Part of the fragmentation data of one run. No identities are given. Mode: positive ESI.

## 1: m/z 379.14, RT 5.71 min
227.1064	194
241.1221	186
273.1126	197
287.1277	192
301.1435	253
315.1586	239
343.1547	212
361.1277	197
361.1665	316
379.1375	999

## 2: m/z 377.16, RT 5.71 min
215.1066	168
253.1230	190
271.1328	215
285.1480	200
299.1280	206
313.1431	313
331.1543	259
341.1390	205
359.1501	343
377.1608	999

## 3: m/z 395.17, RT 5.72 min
257.1166	482
271.1328	604
285.1117	407
299.1275	546
313.1430	436
317.1385	625
331.1541	721
359.1500	500
377.1623	638
395.1716	999

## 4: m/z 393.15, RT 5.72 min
241.1224	236
269.1172	213
287.1278	214
301.1431	201
315.1222	261
329.1381	250
347.1497	219
361.1303	181
375.1410	275
393.1537	999

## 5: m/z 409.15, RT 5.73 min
241.1224	207
285.1123	255
303.1227	210
313.1438	229
331.1173	239
331.1545	239
345.1702	250
391.1323	240
391.1821	218
409.1475	999

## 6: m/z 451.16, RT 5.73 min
241.1224	104
281.1153	123
327.1201	97
355.1185	107
355.1548	128
373.1243	100
419.1300	162
433.1389	150
447.3459	199
451.1545	999

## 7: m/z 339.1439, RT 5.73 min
173.0963	568
215.1070	705
219.1015	623
233.1171	591
261.1120	886
275.1278	606
279.1228	575
293.1374	626
321.1329	672
339.1441	999

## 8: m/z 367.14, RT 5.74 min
201.0909	404
215.1069	457
243.1010	385
243.1378	383
289.1068	445
289.1430	391
303.1224	394
303.1583	396
349.1654	448
367.1364	999

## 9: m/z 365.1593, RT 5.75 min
227.1072	325
241.1223	405
259.1320	342
269.1171	341
287.1278	417
301.1431	520
319.1539	400
329.1382	329
347.1497	585
365.1603	999

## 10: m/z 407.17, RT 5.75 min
255.1383	242
269.1173	227
283.1327	280
301.1440	242
311.1273	236
329.1393	314
343.1544	289
371.1494	265
389.1623	332
407.1712	999

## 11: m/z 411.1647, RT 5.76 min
227.1073	576
245.1165	507
273.1121	526
287.1274	563
301.1065	458
315.1220	742
333.1332	698
347.1494	539
393.1534	492
411.1686	999

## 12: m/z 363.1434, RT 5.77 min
211.1117	209
229.1221	206
257.1169	220
285.1125	213
299.1277	205
299.1639	210
317.1383	255
345.1337	264
345.1712	296
363.1437	999

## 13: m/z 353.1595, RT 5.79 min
187.1118	588
215.1069	745
229.1221	787
247.1324	626
257.1165	697
275.1277	698
289.1434	854
317.1385	676
335.1491	940
353.1583	999

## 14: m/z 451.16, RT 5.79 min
295.1317	545
313.1075	561
327.1264	614
327.1588	552
341.1394	651
373.1245	647
415.1786	579
419.1294	661
433.1387	622
447.3475	999

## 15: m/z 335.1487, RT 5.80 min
215.1061	232
229.1218	325
243.1374	270
257.1167	263
271.1328	308
275.1288	230
289.1431	457
317.1386	398
317.1749	219
335.1493	999

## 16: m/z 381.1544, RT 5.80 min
215.1070	326
229.1221	364
243.1011	312
257.1172	374
275.1276	319
285.1118	356
303.1223	438
317.1383	397
363.1442	453
381.1535	999

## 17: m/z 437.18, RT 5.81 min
253.1228	639
299.1274	700
313.1434	726
341.1389	999
359.1510	766
373.1680	573
387.1455	573
401.1578	708
405.1608	641
419.1713	906

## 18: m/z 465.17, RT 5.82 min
253.1232	602
309.1117	530
327.1225	526
341.1385	709
369.1325	641
387.1441	667
419.1708	637
433.1526	631
447.1634	821
447.3467	999

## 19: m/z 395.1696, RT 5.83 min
229.1222	551
257.1160	491
271.1328	641
299.1275	591
313.1431	453
317.1385	676
331.1538	698
363.1473	470
377.1606	666
395.1708	999

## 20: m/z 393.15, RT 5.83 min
241.1225	168
255.1381	174
269.1172	206
283.1324	185
287.1279	184
315.1221	180
329.1385	235
347.1494	186
375.1438	309
393.1537	999

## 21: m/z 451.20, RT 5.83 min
267.1385	521
309.1478	578
327.1234	557
355.1170	520
355.1544	585
373.1252	581
387.1383	562
419.1377	557
433.1469	548
447.3470	999

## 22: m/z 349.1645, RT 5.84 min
183.1169	364
215.1069	372
229.1215	425
243.1014	400
243.1375	395
271.1332	409
285.1484	604
303.1586	467
331.1544	802
349.1671	999

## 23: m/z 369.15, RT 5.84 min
203.1068	627
231.1014	598
245.1172	823
273.1120	804
291.1224	999
305.1382	621
319.1180	575
323.1492	528
351.1404	663
369.1512	700

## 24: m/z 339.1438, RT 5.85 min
173.0961	730
201.0909	743
215.1070	814
219.1014	635
233.1164	785
261.1123	999
275.1278	702
293.1382	582
321.1334	806
339.1443	965

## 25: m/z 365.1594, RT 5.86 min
199.1114	265
227.1068	311
241.1222	349
259.1321	287
287.1277	414
301.1431	389
319.1540	342
329.1380	273
347.1497	508
365.1631	999

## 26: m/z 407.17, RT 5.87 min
241.1218	252
269.1172	199
283.1324	281
301.1435	211
311.1274	199
329.1383	298
343.1543	317
361.1656	226
389.1615	393
407.1710	999

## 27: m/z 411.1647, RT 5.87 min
227.1063	514
273.1120	519
287.1279	596
301.1430	421
315.1221	773
333.1335	658
347.1497	416
361.1269	415
393.1524	494
411.1688	999

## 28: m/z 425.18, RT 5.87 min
227.1066	675
241.1223	757
269.1171	779
283.1326	839
287.1272	910
301.1430	914
315.1222	672
329.1381	999
347.1488	851
375.1465	654

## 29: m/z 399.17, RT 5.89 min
201.0909	656
215.1069	869
243.1014	865
257.1164	624
261.1112	801
275.1277	693
289.1064	795
303.1219	809
321.1332	999
349.1281	724

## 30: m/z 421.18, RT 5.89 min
241.1226	555
283.1324	556
297.1116	568
325.1434	607
343.1191	638
343.1535	585
357.1725	728
375.1395	558
385.1663	550
403.1821	999

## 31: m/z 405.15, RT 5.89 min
281.1173	115
299.1277	109
327.1230	129
341.1447	124
341.1731	131
369.1731	107
373.1327	115
387.1372	150
387.1876	150
405.1530	999

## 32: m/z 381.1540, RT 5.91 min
215.1067	323
229.1221	307
243.1015	326
257.1174	339
275.1275	298
285.1118	359
303.1221	484
317.1380	375
363.1440	412
381.1534	999

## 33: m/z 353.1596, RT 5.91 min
187.1117	610
215.1065	701
229.1225	753
257.1172	683
275.1279	789
289.1432	845
307.1534	552
317.1381	608
335.1488	999
353.1599	927

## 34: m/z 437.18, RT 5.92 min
173.0959	694
211.1111	685
253.1220	883
281.1170	675
299.1273	921
313.1430	841
341.1388	911
359.1505	911
373.1675	793
419.1753	999

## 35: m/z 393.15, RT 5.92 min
227.1070	193
269.1172	239
283.1327	188
315.1223	244
333.1343	190
347.1495	218
361.1314	191
375.1437	297
375.1830	214
393.1535	999

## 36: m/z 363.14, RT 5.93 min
215.1066	177
229.1220	177
285.1130	180
299.1276	180
299.1637	211
317.1382	235
317.1758	176
345.1343	254
345.1710	244
363.1432	999

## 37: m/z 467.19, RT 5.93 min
201.0905	534
241.1223	568
283.1324	600
297.1119	604
311.1273	653
325.1432	555
371.1510	718
389.1633	582
447.3476	999
449.1910	543

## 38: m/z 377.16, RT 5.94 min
211.1119	186
253.1229	205
271.1328	236
285.1482	223
299.1278	297
313.1432	268
317.1397	184
331.1544	340
359.1497	348
377.1605	999

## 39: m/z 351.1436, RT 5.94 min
185.0961	291
245.1170	414
259.1326	281
273.1122	375
287.1280	301
287.1636	322
305.1382	377
333.1331	437
333.1700	363
351.1429	999

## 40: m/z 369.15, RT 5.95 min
203.1068	616
217.1214	563
231.1015	775
245.1171	909
273.1119	801
291.1220	999
305.1381	753
319.1175	683
351.1443	699
369.1506	838

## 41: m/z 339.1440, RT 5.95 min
173.0960	517
215.1067	630
233.1168	700
261.1121	824
279.1237	499
289.1072	665
293.1381	491
307.1165	539
321.1352	554
339.1433	999

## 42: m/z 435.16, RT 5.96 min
81.0700	137
109.0648	138
141.0909	128
223.1118	108
283.1334	104
311.1280	140
357.1353	129
403.1390	164
417.1503	185
435.1656	999

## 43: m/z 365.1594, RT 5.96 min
213.1269	273
241.1222	345
259.1328	361
269.1170	276
287.1277	475
301.1432	522
305.1389	326
319.1538	416
347.1494	632
365.1598	999

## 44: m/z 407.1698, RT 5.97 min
269.1171	270
283.1327	282
311.1276	235
315.1588	246
329.1388	326
343.1551	278
357.1352	222
361.1656	250
389.1596	376
407.1710	999

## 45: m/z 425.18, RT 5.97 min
241.1227	669
269.1171	737
273.1115	649
287.1270	805
301.1424	728
329.1384	900
347.1494	999
361.1677	614
375.1458	700
389.1592	594

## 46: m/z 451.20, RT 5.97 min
267.1370	617
313.1429	613
327.1262	627
327.1534	601
373.1236	759
405.1512	657
415.1792	595
419.1268	781
433.1958	643
447.3461	999

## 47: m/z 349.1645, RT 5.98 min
157.1008	304
215.1070	290
229.1222	299
243.1380	410
271.1328	324
285.1483	426
289.1440	289
303.1588	423
331.1542	536
349.1655	999

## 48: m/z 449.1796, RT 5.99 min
237.1271	692
283.1327	640
325.1438	780
353.1402	694
371.1495	952
385.1644	766
403.1769	671
417.1613	883
431.1696	944
447.3463	999

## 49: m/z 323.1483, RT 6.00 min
157.1011	310
171.1167	332
203.1064	327
217.1222	526
231.1378	362
245.1170	487
259.1328	468
277.1432	424
305.1381	595
323.1497	999

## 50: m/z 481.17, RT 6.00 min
269.1171	122
281.1166	116
297.1116	133
311.1264	130
325.1061	118
371.1108	123
403.1835	151
447.3459	299
449.1357	151
481.1632	999

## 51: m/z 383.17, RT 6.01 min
245.1170	860
259.1329	780
273.1120	667
287.1275	999
291.0126	644
305.1382	855
319.1540	713
347.1494	641
351.1454	577
365.1595	644

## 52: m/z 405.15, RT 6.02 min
267.1382	90
327.1231	148
341.1386	89
341.1759	97
359.1474	99
369.1720	93
373.1283	90
387.1375	114
387.1880	109
405.1536	999

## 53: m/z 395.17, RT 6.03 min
229.1221	511
243.1379	512
257.1173	515
271.1328	723
299.1276	596
317.1385	710
331.1540	608
345.1340	521
377.1598	758
395.1712	999

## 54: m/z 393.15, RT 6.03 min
241.1224	193
269.1174	203
287.1279	205
297.1115	160
315.1223	275
329.1388	190
347.1492	205
361.1284	173
375.1392	232
393.1534	999

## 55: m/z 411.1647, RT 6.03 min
227.1069	361
231.1014	340
245.1173	382
273.1118	472
287.1273	424
315.1220	463
333.1331	566
347.1491	384
393.1519	409
411.1687	999

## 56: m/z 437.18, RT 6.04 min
227.1065	651
253.1219	672
295.1323	762
299.1267	707
313.1432	888
341.1386	798
359.1501	864
373.1674	696
401.1580	641
419.1715	999

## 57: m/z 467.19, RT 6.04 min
173.0958	562
255.1023	517
283.1323	592
311.1267	650
329.1379	495
343.1546	552
357.1333	502
371.1499	668
435.1749	578
447.3459	999

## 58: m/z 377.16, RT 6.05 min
211.1118	236
253.1221	247
271.1328	240
285.1485	195
299.1278	267
313.1433	277
317.1393	239
331.1541	316
359.1502	374
377.1602	999

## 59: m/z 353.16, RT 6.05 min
187.1116	608
215.1067	761
229.1217	796
233.1172	605
257.1164	697
275.1277	960
289.1429	733
307.1536	633
335.1489	849
353.1591	999

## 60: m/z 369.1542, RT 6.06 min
203.1068	521
231.1015	899
245.1170	856
273.1116	799
291.1225	999
305.1382	513
319.1177	592
337.1249	519
351.1441	672
369.1537	700

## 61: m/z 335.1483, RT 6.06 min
157.1011	275
215.1068	308
229.1219	424
243.1377	370
257.1171	334
271.1331	348
275.1284	263
289.1434	531
317.1388	479
335.1492	999

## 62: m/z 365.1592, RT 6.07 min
199.1115	270
227.1065	265
241.1222	306
287.1275	382
301.1431	399
305.1389	278
319.1539	382
329.1381	314
347.1492	483
365.1623	999

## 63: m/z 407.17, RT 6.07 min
241.1223	243
255.1377	242
283.1324	297
311.1271	251
329.1383	383
343.1539	345
361.1650	262
371.1468	255
389.1591	451
407.1704	999

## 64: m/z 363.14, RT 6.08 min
229.1216	194
257.1165	200
285.1118	201
299.1637	202
317.1380	198
327.1593	198
331.1204	192
345.1336	218
345.1705	233
363.1429	999

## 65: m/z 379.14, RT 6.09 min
241.1222	204
255.1379	186
273.1486	183
301.1065	186
301.1431	218
315.1590	263
333.1698	184
343.1541	191
361.1661	325
379.1371	999

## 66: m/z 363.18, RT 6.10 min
171.1166	443
285.1479	424
299.1632	471
303.1233	408
303.1587	642
317.1381	465
317.1746	470
345.1333	608
345.1711	584
363.1825	999

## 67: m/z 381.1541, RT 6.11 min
215.1069	290
229.1219	332
243.1015	321
257.1170	444
275.1279	303
285.1120	361
303.1226	430
349.1300	281
363.1436	364
381.1533	999

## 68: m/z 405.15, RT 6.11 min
299.1277	108
313.1431	107
327.1262	96
327.1584	98
341.1755	125
345.1349	109
373.1272	100
387.1369	142
387.1880	139
405.1535	999

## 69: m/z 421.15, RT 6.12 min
269.1173	110
297.1479	114
315.1583	125
325.1436	138
343.1554	148
357.1725	133
385.1660	116
389.1675	106
403.1808	177
421.1470	999

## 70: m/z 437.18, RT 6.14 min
253.1224	650
299.1271	712
313.1431	652
327.1231	592
341.1383	890
359.1494	999
373.1662	767
387.1456	625
405.1606	586
419.1707	839

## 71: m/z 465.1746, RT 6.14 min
253.1228	152
281.1167	147
283.1329	114
341.1391	132
355.1545	126
387.1409	144
433.1495	167
447.1580	144
447.3454	239
465.1774	999

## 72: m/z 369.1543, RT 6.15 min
203.1063	696
217.1220	652
231.1016	896
245.1167	953
273.1118	959
291.1221	917
305.1381	744
337.1290	648
351.1404	638
369.1529	999

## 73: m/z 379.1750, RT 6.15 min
157.1011	363
227.1072	408
255.1382	474
273.1470	376
283.1327	407
301.1430	587
315.1583	601
343.1550	410
361.1661	597
379.1766	999

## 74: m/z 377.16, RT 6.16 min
211.1121	185
253.1218	194
271.1328	244
299.1275	230
313.1431	251
317.1389	223
331.1541	327
345.1351	181
359.1496	308
377.1595	999

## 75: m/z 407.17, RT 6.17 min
255.1378	208
269.1177	191
283.1326	234
311.1271	242
329.1386	336
343.1540	282
361.1657	203
375.1493	245
389.1589	358
407.1697	999

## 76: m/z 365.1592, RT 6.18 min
171.1166	304
241.1221	388
259.1327	408
269.1170	335
287.1274	485
301.1432	390
305.1385	326
319.1538	369
347.1489	442
365.1595	999

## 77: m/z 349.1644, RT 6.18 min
225.1278	289
229.1223	304
243.1007	292
243.1375	374
257.1535	342
271.1328	381
285.1482	535
303.1586	517
331.1540	637
349.1660	999

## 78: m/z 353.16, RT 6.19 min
187.1115	469
201.0908	458
215.1066	574
229.1223	667
247.1327	451
275.1276	728
289.1430	581
307.1533	555
335.1489	618
353.1602	999

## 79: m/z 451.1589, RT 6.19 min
197.0961	503
227.1075	541
267.1385	544
285.1118	571
295.1326	494
309.1481	507
355.1546	598
373.1223	520
433.1936	571
447.3475	999

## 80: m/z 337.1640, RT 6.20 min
157.1010	437
217.1219	446
231.1016	478
231.1378	569
259.1325	534
273.1484	688
291.1585	526
301.1429	458
319.1539	865
337.1647	999

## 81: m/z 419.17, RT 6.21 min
211.1110	101
267.1392	97
295.1320	130
313.1429	129
341.1385	128
355.1535	138
373.1646	107
387.1470	111
401.1578	165
419.1693	999

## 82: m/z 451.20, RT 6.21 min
227.1065	453
327.1222	585
327.1595	455
355.1559	586
373.1244	465
373.1683	540
419.1344	482
433.1910	540
447.3462	944
451.2053	999

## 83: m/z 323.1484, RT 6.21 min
173.1323	649
203.1061	491
217.1223	665
231.1376	440
245.1168	858
259.1328	533
263.1266	494
277.1434	533
305.1379	760
323.1484	999

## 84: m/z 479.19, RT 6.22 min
109.0647	153
295.1326	179
355.1539	160
383.1481	157
401.1625	158
415.1776	158
447.1706	187
447.3457	340
461.1817	241
479.1949	999

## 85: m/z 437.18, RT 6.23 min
257.1153	691
271.1331	776
299.1270	807
313.1425	943
341.1389	955
359.1496	999
373.1655	731
387.1444	853
405.1578	930
419.1718	798

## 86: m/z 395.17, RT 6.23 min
229.1221	488
243.1375	452
257.1170	519
271.1329	603
299.1274	668
317.1384	792
331.1541	539
345.1339	495
377.1585	665
395.1709	999

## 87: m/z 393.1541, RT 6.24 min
227.1071	209
241.1218	189
255.1376	176
269.1171	202
287.1274	182
315.1222	255
329.1386	172
375.1430	195
375.1822	193
393.1522	999

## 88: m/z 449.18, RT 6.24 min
311.1269	599
325.1436	738
343.1551	626
353.1387	717
371.1478	783
385.1638	569
399.1432	613
417.1586	804
431.1675	913
447.3458	999

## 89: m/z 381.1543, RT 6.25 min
215.1067	344
229.1218	317
243.1013	301
257.1169	376
275.1274	310
285.1118	344
303.1219	512
317.1381	320
331.1173	322
381.1525	999

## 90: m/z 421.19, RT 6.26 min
269.1170	308
283.1327	304
297.1480	357
325.1435	332
343.1549	364
357.1700	308
375.1834	262
385.1638	265
403.1796	446
421.1891	999

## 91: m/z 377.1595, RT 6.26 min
253.1219	181
271.1328	173
285.1483	183
299.1271	244
313.1427	225
317.1395	189
331.1539	240
345.1375	185
359.1489	322
377.1596	999

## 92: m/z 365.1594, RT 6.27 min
199.1120	268
227.1067	311
241.1223	376
245.1171	259
259.1328	375
287.1273	481
301.1430	378
319.1538	393
347.1493	455
365.1594	999

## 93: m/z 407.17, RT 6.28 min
241.1226	198
269.1171	204
283.1326	247
301.1428	238
311.1272	227
329.1383	305
343.1540	237
375.1468	225
389.1605	285
407.1696	999

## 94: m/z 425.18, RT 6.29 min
81.0336	900
141.0546	798
177.0046	969
241.1223	532
269.1170	724
301.1434	687
315.1225	566
329.1384	790
347.1494	903
425.1854	999

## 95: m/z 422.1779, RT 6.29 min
81.0336	878
139.0305	496
141.0545	823
175.0077	999
271.1328	429
285.1118	482
299.1272	601
345.1335	641
391.1376	498
405.1465	466

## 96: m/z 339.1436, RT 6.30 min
173.0961	560
201.0911	617
215.1066	646
219.1015	578
233.1170	676
261.1119	806
293.1379	511
321.1330	736
321.1697	539
339.1426	999

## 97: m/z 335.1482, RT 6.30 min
215.1068	322
229.1222	439
243.1378	266
257.1167	276
271.1331	287
275.1285	296
289.1431	409
317.1380	430
317.1748	294
335.1485	999

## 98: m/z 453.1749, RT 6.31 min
255.1009	224
269.1170	234
297.1115	241
315.1220	304
357.1327	260
357.1715	233
375.1435	240
421.1490	261
447.3468	415
453.1765	999

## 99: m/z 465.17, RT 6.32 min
281.1174	110
313.1442	117
327.1229	127
341.1398	119
355.1562	98
387.1409	124
433.1500	151
447.1554	108
447.3469	162
465.1752	999

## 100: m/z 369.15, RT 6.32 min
203.1064	657
231.1014	929
245.1167	994
259.0962	603
263.1271	628
273.1118	962
291.1223	999
319.1166	700
351.1439	651
369.1523	927

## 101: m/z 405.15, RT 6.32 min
239.1066	88
253.1228	104
299.1282	115
327.1225	148
327.1591	91
341.1760	110
373.1250	91
387.1355	102
387.1869	126
405.1524	999

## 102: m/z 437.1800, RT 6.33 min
239.1063	711
253.1221	781
299.1276	779
313.1431	929
331.1544	676
341.1389	820
359.1494	941
373.1660	818
405.1593	932
419.1704	999

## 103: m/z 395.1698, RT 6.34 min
229.1224	390
243.1378	408
257.1171	491
271.1329	481
299.1269	579
317.1383	550
331.1539	524
345.1335	382
377.1599	545
395.1703	999

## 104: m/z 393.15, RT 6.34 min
185.0713	164
227.1070	211
241.1221	193
255.1372	179
269.1184	168
315.1223	199
329.1381	165
375.1432	184
375.1819	167
393.1523	999

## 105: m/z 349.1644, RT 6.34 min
215.1067	305
225.1273	293
229.1220	369
243.1376	429
257.1533	302
271.1327	413
285.1482	521
303.1584	470
331.1541	668
349.1657	999

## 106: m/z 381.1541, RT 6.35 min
187.1115	387
205.1223	673
215.1067	452
243.1009	354
243.1381	452
257.1172	374
275.1274	398
303.1223	477
303.1583	355
381.1532	999

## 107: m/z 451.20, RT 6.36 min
285.1118	496
299.1281	525
327.1589	617
355.1551	558
373.1242	545
373.1682	601
387.1829	525
419.1261	602
433.1915	517
447.3471	999

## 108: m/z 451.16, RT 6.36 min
299.1274	707
309.1479	634
313.1061	682
327.1586	622
341.1385	631
355.1549	767
373.1688	806
387.1843	603
419.1833	686
447.3477	999

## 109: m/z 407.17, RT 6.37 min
269.1165	193
283.1326	262
301.1436	190
311.1268	190
329.1382	235
343.1544	193
361.1645	185
375.1463	188
389.1576	252
407.1691	999

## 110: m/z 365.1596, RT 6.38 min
241.1223	588
259.1326	721
287.1277	760
301.1431	770
305.1384	597
319.1541	641
329.1381	575
333.1337	577
347.1491	911
365.1553	999

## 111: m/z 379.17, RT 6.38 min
241.1218	607
255.1378	660
269.1537	549
283.1329	617
301.1432	800
315.1584	931
333.1698	728
343.1545	657
347.1521	507
361.1648	999

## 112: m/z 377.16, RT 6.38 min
211.1117	139
253.1227	158
271.1327	201
285.1478	152
299.1274	230
313.1429	177
317.1390	155
331.1538	235
359.1493	227
377.1586	999

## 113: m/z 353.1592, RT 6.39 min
187.1118	645
215.1067	761
229.1224	754
233.1165	560
247.1326	581
275.1276	999
289.1431	594
307.1533	646
335.1483	744
353.1589	859

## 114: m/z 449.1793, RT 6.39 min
265.1220	643
283.1330	662
311.1276	743
325.1430	623
371.1502	678
403.1787	603
413.1554	609
417.1585	719
431.1683	835
447.3470	999

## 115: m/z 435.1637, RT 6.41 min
241.1233	88
269.1173	94
283.1323	92
311.1270	82
311.1635	81
357.1328	127
403.1334	104
417.1525	104
417.2008	114
435.1626	999

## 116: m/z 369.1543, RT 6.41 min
189.0909	544
203.1065	715
217.0866	570
231.1015	827
245.1175	830
263.1274	556
273.1120	760
291.1223	999
305.1381	527
319.1176	650

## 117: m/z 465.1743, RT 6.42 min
267.1395	101
281.1171	102
295.1325	109
299.1280	117
355.1177	102
387.1400	123
433.1438	111
447.1664	102
447.3457	187
465.1752	999

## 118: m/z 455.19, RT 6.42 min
109.0647	436
201.0909	457
257.1161	493
285.1124	553
299.1270	564
327.1230	510
345.1333	470
359.1497	638
405.1546	473
447.3481	999

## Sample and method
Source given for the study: environmental samples
Mass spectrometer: Q Exactive
Preparation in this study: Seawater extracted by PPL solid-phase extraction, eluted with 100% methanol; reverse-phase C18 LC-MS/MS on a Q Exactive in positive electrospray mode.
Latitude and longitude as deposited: 34.85 N, 121.42 W
Method: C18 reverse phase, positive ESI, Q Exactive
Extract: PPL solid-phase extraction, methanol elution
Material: seawater dissolved organic matter
Title: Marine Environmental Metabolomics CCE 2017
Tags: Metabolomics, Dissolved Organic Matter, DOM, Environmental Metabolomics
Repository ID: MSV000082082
